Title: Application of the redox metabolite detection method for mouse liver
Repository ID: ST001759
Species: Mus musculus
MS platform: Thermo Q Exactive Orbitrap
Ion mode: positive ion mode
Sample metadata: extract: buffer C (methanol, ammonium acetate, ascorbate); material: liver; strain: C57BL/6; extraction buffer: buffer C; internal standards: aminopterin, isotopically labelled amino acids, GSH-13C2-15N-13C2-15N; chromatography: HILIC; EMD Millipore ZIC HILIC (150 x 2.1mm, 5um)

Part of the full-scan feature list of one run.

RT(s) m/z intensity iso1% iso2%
1177 678.770 4.2e4 - -
1177 380.900 3.6e4 - -
1177 837.725 3.3e4 - -
1177 261.131 2.9e4 - -
1177 624.790 2.5e4 - -
1177 127.112 2.4e4 - -
1179 354.895 9.9e4 - -
1179 273.167 5.1e4 - -
1179 581.837 5.0e4 - -
1179 780.801 3.9e4 - -
1179 111.055 2.9e4 - -
1180 208.938 2.7e5 - -
1180 530.829 1.7e5 - -
1180 252.928 1.4e5 - -
1180 804.758 1.2e5 - -
1180 541.819 1.1e5 - -
1180 594.801 8.8e4 - -
1180 698.765 8.7e4 - -
1180 128.950 6.4e4 - -
1180 466.841 5.9e4 - -
1180 499.828 5.2e4 - -
1180 519.839 5.0e4 - -
1180 791.792 4.4e4 - -
1180 550.838 4.2e4 - -
1180 524.836 4.0e4 - -
1180 690.761 3.8e4 - -
1180 875.773 3.6e4 - -
1180 727.819 3.3e4 - -
1180 864.782 3.3e4 - -
1180 626.789 3.2e4 - -
1180 890.708 2.9e4 - -
1180 859.709 2.8e4 - -
1180 496.819 2.5e4 - -
1180 256.059 2.5e4 - -
1180 159.138 2.4e4 - -
1180 853.791 2.4e4 - -
1182 658.774 2.5e5 - -
1182 318.900 2.5e5 - -
1182 424.864 2.3e5 - -
1182 402.882 1.9e5 - -
1182 636.793 1.8e5 - -
1182 358.892 1.6e5 - -
1182 508.846 1.4e5 - -
1182 764.738 1.2e5 - -
1182 676.810 1.1e5 - -
1182 570.847 9.9e4 - -
1182 654.829 9.3e4 - -
1182 826.739 8.0e4 - -
1182 742.757 7.3e4 - -
1182 398.885 6.9e4 - -
1182 833.784 6.0e4 - -
1182 645.810 5.7e4 - -
1182 687.801 5.7e4 - -
1182 425.287 5.7e4 - -
1182 130.958 5.6e4 - -
1182 718.801 5.4e4 - -
1182 551.813 5.2e4 - -
1182 802.783 4.8e4 - -
1182 418.871 4.7e4 - -
1182 928.757 4.6e4 - -
1182 932.702 4.4e4 - -
1182 855.765 4.3e4 - -
1182 632.846 4.0e4 - -
1182 848.718 4.0e4 - -
1182 612.837 3.7e4 - -
1182 954.682 3.5e4 - -
1183 234.077 2.2e5 - -
1183 822.793 6.2e4 - -
1183 128.949 5.9e4 - -
1183 870.702 4.5e4 - -
1183 716.828 3.9e4 - -
1183 886.765 3.8e4 - -
1183 689.772 3.0e4 - -
1183 163.079 2.5e4 - -
1185 614.810 1.6e5 - -
1185 844.773 6.3e4 - -
1185 667.793 5.8e4 - -
1185 603.819 5.4e4 - -
1185 749.801 4.9e4 - -
1185 215.125 4.0e4 - -
1185 793.764 3.9e4 - -
1186 698.792 1.4e5 - -
1186 129.957 1.0e5 - -
1186 782.774 9.9e4 - -
1186 584.799 7.3e4 - -
1186 212.033 7.1e4 - -
1186 464.882 6.5e4 - -
1186 729.792 5.6e4 - -
1186 583.810 5.1e4 - -
1186 707.810 5.0e4 - -
1186 526.883 4.2e4 - -
1186 696.819 4.2e4 - -
1186 751.773 3.7e4 - -
1186 877.746 3.4e4 - -
1186 106.086 3.0e4 - -
1186 769.810 2.9e4 - -
1186 912.694 2.7e4 - -
1186 183.138 2.4e4 - -
1186 800.810 2.4e4 - -
1188 592.802 1.8e5 - -
1188 592.828 1.5e5 - -
1188 720.775 1.1e5 - -
1188 906.775 5.9e4 - -
1188 128.959 5.9e4 - -
1188 656.802 5.3e4 - -
1188 711.756 5.0e4 - -
1188 561.828 4.9e4 - -
1188 813.775 4.6e4 - -
1188 275.913 4.2e4 - -
1188 835.756 3.7e4 - -
1188 824.765 3.6e4 - -
1188 897.756 3.5e4 - -
1188 539.846 3.3e4 - -
1188 643.837 2.7e4 - -
1189 625.787 6.4e4 - -
1189 157.083 5.7e4 - -
1189 572.804 3.7e4 - -
1189 815.747 3.7e4 - -
1189 549.803 3.1e4 - -
1189 700.765 3.0e4 - -
1189 866.757 2.7e4 - -
1191 738.811 5.7e4 - -
1192 296.918 1.2e5 - -
1192 486.864 8.5e4 - -
1192 548.865 3.5e4 - -
1192 822.740 3.0e4 - -
1192 122.096 2.6e4 - -
1194 403.232 3.2e4 - -
1194 90.055 2.6e4 - -
1194 445.119 2.6e4 - -
1194 159.138 2.6e4 - -
1194 526.831 2.5e4 - -
1194 357.283 2.5e4 - -
1198 708.873 3.4e4 - -
1200 502.813 1.1e5 - -
1200 568.784 9.4e4 - -
1200 674.747 5.4e4 - -
1200 608.776 5.0e4 - -
1200 84.911 4.3e4 - -
1200 736.746 3.8e4 - -
1200 154.134 2.4e4 - -
1201 396.848 2.2e5 - -
1201 462.820 1.4e5 - -
1201 330.876 4.8e4 - -
1201 268.902 4.0e4 - -
1201 608.802 3.4e4 - -
1201 630.783 3.2e4 - -
1201 252.890 3.0e4 - -
1201 714.766 2.9e4 - -
1203 356.856 2.3e5 - -
1203 224.912 7.1e4 - -
1203 584.758 6.1e4 - -
1203 418.856 4.9e4 - -
1203 440.838 3.8e4 - -
1203 436.841 3.7e4 - -
1203 430.823 3.6e4 - -
1203 668.739 3.4e4 - -
1203 292.882 3.3e4 - -
1203 624.750 3.2e4 - -
1203 390.831 2.8e4 - -
1204 184.920 2.3e5 - -
1204 478.794 1.1e5 - -
1204 334.874 6.5e4 - -
1204 518.787 5.7e4 - -
1204 324.859 3.8e4 - -
1206 372.830 1.7e5 - -
1206 412.822 1.4e5 - -
1206 146.926 1.4e5 - -
1206 218.896 5.0e4 - -
1206 600.732 4.4e4 - -
1206 196.938 3.9e4 - -
1206 308.856 3.5e4 - -
1206 284.867 3.5e4 - -
1206 74.098 3.0e4 - -
1206 406.804 2.9e4 - -
1206 456.812 2.8e4 - -
1206 434.830 2.6e4 - -
1207 494.768 9.9e4 - -
1207 428.796 9.6e4 - -
1207 350.848 6.3e4 - -
1207 534.761 4.1e4 - -
1207 616.706 3.8e4 - -
1207 390.802 3.6e4 - -
1207 222.917 3.1e4 - -
1207 472.785 3.1e4 - -
1207 280.162 2.4e4 - -
1207 146.081 2.4e4 - -
1209 94.930 2.6e5 - -
1209 388.804 1.5e5 - -
1209 240.886 3.4e4 - -
1209 550.734 3.1e4 - -
1209 318.876 2.5e4 - -
1209 430.794 2.5e4 - -
1210 322.832 2.4e5 - -
1210 200.894 2.2e5 - -
1210 404.777 1.3e5 - -
1210 510.742 8.2e4 - -
1210 444.770 7.9e4 - -
1210 268.863 5.7e4 - -
1210 366.822 5.5e4 - -
1210 156.945 4.7e4 - -
1210 324.830 4.7e4 - -
1210 466.778 4.5e4 - -
1210 340.832 4.2e4 - -
1210 488.759 3.5e4 - -
1210 422.778 3.3e4 - -
1210 202.892 3.3e4 - -
1210 528.778 3.2e4 - -
1210 450.804 3.2e4 - -
1210 300.841 3.1e4 - -
1212 338.806 2.0e5 - -
1212 284.837 9.3e4 - -
1212 526.716 8.1e4 - -
1212 460.744 6.6e4 - -
1212 234.870 4.4e4 - -
1212 566.733 3.1e4 - -
1212 438.752 2.6e4 - -
1212 528.714 2.6e4 - -
1213 542.690 6.3e4 - -
1213 444.796 2.4e4 - -
1215 382.796 8.6e4 - -
1215 520.708 5.3e4 - -
1215 504.734 3.8e4 - -
1215 406.776 3.5e4 - -
1215 544.688 2.6e4 - -
1216 212.912 3.6e4 - -
1216 582.707 3.4e4 - -
1216 384.794 2.8e4 - -
1216 680.601 2.5e4 - -
1218 340.804 6.2e4 - -
1218 476.718 5.9e4 - -
1218 422.749 5.4e4 - -
1218 622.726 4.7e4 - -
1218 544.752 3.7e4 - -
1218 157.086 3.0e4 - -
1218 642.642 2.8e4 - -
1218 758.571 2.8e4 - -
1218 606.752 2.5e4 - -
1219 354.780 2.4e5 - -
1219 398.769 1.3e5 - -
1219 558.664 6.5e4 - -
1219 682.662 3.5e4 - -
1219 620.662 2.5e4 - -
1219 239.128 2.4e4 - -
1219 109.101 2.4e4 - -
1219 161.905 2.4e4 - -
1219 185.154 2.3e4 - -
1221 699.637 2.7e4 - -
1222 696.574 3.0e4 - -
1222 376.803 2.8e4 - -
1222 784.617 2.6e4 - -
1225 356.778 8.9e4 - -
1225 598.682 5.7e4 - -
1225 698.637 4.8e4 - -
1225 332.999 2.8e4 - -
1227 560.726 7.7e4 - -
1227 660.682 5.9e4 - -
1227 836.548 4.6e4 - -
1227 720.619 2.6e4 - -
1228 536.683 6.6e4 - -
1228 460.770 5.1e4 - -
1228 176.872 4.9e4 - -
1228 538.680 4.4e4 - -
1228 736.594 4.3e4 37 -
1228 760.637 4.3e4 - -
1228 518.700 2.5e4 - -
1230 494.690 5.3e4 - -
1230 545.666 3.4e4 - -
1230 716.610 3.4e4 - -
1230 537.680 2.8e4 - -
1230 838.546 2.6e4 - -
1231 554.653 4.3e4 - -
1231 638.635 2.7e4 - -
1231 706.623 2.6e4 - -
1233 138.919 7.7e4 - -
1233 552.657 6.4e4 - -
1233 640.698 4.0e4 - -
1233 800.591 3.5e4 - -
1233 556.690 2.7e4 - -
1233 233.078 2.5e4 - -
1234 476.744 9.3e4 - -
1234 574.637 7.1e4 - -
1234 516.698 5.9e4 37 -
1234 776.611 4.4e4 - -
1234 478.742 4.1e4 - -
1234 752.567 3.5e4 - -
1234 816.565 3.4e4 - -
1234 762.636 3.0e4 - -
1234 782.618 2.8e4 - -
1234 654.609 2.7e4 - -
1234 898.548 2.6e4 - -
1234 533.677 2.4e4 - -
1236 370.753 2.4e5 - -
1236 276.831 1.9e5 - -
1236 96.928 1.7e5 - -
1236 576.700 9.7e4 - -
1236 676.655 8.2e4 - -
1236 416.741 7.3e4 - -
1236 714.611 4.5e4 - -
1236 814.568 4.2e4 - -
1236 652.612 3.9e4 - -
1236 678.653 3.6e4 - -
1236 438.788 3.0e4 - -
1236 374.750 2.8e4 - -
1236 573.220 2.7e4 - -
1236 854.520 2.6e4 - -
1236 680.655 2.5e4 - -
1236 174.113 2.5e4 - -
1237 436.725 1.3e5 - -
1237 372.752 1.1e5 - -
1237 514.700 1.1e5 - -
1237 378.786 6.8e4 - -
1237 590.611 4.4e4 - -
1237 526.690 3.3e4 - -
1237 700.635 3.3e4 - -
1237 176.867 3.2e4 - -
1237 774.547 3.1e4 - -
1237 544.668 3.0e4 - -
1237 656.646 2.7e4 - -
1237 186.185 2.5e4 - -
1237 555.657 2.5e4 - -
1239 232.842 2.8e5 - -
1239 452.699 1.1e5 - -
1239 234.840 8.7e4 - -
1239 180.872 7.2e4 - -
1239 278.829 6.5e4 - -
1239 454.697 5.4e4 - -
1239 508.665 4.3e4 - -
1239 441.261 2.9e4 - -
1239 690.564 2.6e4 - -
1239 153.127 2.4e4 - -
1240 316.785 2.3e5 - -
1240 376.787 1.7e5 - -
1240 414.744 1.6e5 - -
1240 498.726 7.4e4 - -
1240 638.700 7.0e4 - -
1240 614.655 6.8e4 33 84
1240 176.872 6.3e4 - -
1240 798.594 5.8e4 - -
1240 338.832 4.2e4 - -
1240 576.635 4.0e4 - -
1240 592.609 3.5e4 - -
1240 525.690 3.1e4 - -
1240 738.591 3.0e4 - -
1240 778.610 3.0e4 - -
1240 553.654 2.7e4 - -
1240 538.744 2.5e4 - -
1242 578.698 6.0e4 - -
1242 74.098 4.0e4 - -
1242 318.783 3.8e4 - -
1242 234.865 2.8e4 - -
1242 638.667 2.7e4 - -
1242 131.162 2.6e4 - -
1242 852.521 2.5e4 - -
1242 510.664 2.4e4 - -
1243 636.637 4.4e4 - -
1243 637.668 2.9e4 - -
1246 676.587 2.6e4 - -
1248 662.680 3.5e4 - -
1248 674.590 3.5e4 - -
